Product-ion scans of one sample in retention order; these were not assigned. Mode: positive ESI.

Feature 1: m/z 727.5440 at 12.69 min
200.090 2465
228.084 2537
233.086 3286
279.086 10000
280.089 2465
297.095 6089
330.161 2393
340.211 2517
354.161 2428
539.361 5034
651.492 2803
666.531 4768
673.467 2839
724.603 2876

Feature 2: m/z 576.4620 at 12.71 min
105.001 1868
208.134 1624
227.198 1015
273.188 934
291.199 974
345.200 1083
346.214 1164
513.405 974
531.410 10000
532.410 3274
533.415 1299
563.474 744
573.424 1461
574.457 893

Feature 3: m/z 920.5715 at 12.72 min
296.166 1021
314.180 1088
321.135 870
332.191 1088
360.179 853
363.147 1213
378.192 1247
684.450 870
856.585 2225
857.597 1121
916.609 8945
917.615 10000
918.614 4912
920.584 3213

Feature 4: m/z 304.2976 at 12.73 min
91.056 499
92.059 637
212.236 2646
213.239 512
276.163 574
304.300 10000

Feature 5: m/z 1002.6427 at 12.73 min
202.125 800
335.109 1182
347.150 895
404.209 1301
405.214 1146
464.229 955
591.260 1479
939.601 847
942.634 1814
943.635 978
998.669 967
999.672 978
1000.635 6445
1002.641 10000

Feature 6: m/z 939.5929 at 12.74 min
146.115 2205
363.138 663
365.107 1034
382.206 663
683.368 839
684.368 1005
830.569 673
935.543 917
935.613 1346
936.625 2009
937.552 1034
937.659 1483
937.752 693
939.601 10000

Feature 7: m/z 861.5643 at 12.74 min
146.118 1261
448.187 771
579.305 781
689.422 2198
748.526 719
749.437 1333
801.558 1333
802.544 771
857.561 833
857.683 781
858.595 2947
859.557 969
859.607 2917
861.568 10000

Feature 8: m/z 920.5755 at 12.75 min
275.123 1070
313.273 883
321.134 1599
333.096 782
360.176 1271
378.191 1498
379.195 816
856.592 1993
857.597 1398
860.583 930
916.608 9565
917.614 10000
918.623 3157
920.588 1893

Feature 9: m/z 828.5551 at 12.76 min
306.169 936
328.153 946
334.164 2710
335.169 667
374.159 2712
658.430 798
716.431 631
717.437 719
718.446 769
768.539 1282
769.541 988
770.549 1611
771.558 646
828.558 10000

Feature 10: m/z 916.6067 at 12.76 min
314.177 815
321.134 1669
332.184 723
354.169 670
360.180 933
378.192 1411
400.176 823
418.183 665
854.567 1080
855.577 662
856.593 996
857.591 641
914.595 6597
916.612 10000

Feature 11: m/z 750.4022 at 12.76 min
252.144 278
474.377 250
488.394 260
500.391 356
693.345 432
694.351 278
695.353 291
709.379 10000
710.383 5342
711.380 3752
712.379 2153
713.382 334
747.501 482
748.524 1154

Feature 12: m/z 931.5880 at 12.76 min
521.255 1903
565.245 2291
566.295 1466
593.274 3320
594.275 1650
606.240 1292
607.260 1758
608.250 1321
653.296 4009
654.298 2175
869.625 2505
928.620 1378
929.643 8105
931.595 10000

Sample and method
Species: Cyanobacteria
Acquired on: maXis
Preparation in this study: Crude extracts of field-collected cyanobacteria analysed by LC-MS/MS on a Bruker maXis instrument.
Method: maXis LC-MS/MS
Material: field-collected marine cyanobacteria crude extract
Study: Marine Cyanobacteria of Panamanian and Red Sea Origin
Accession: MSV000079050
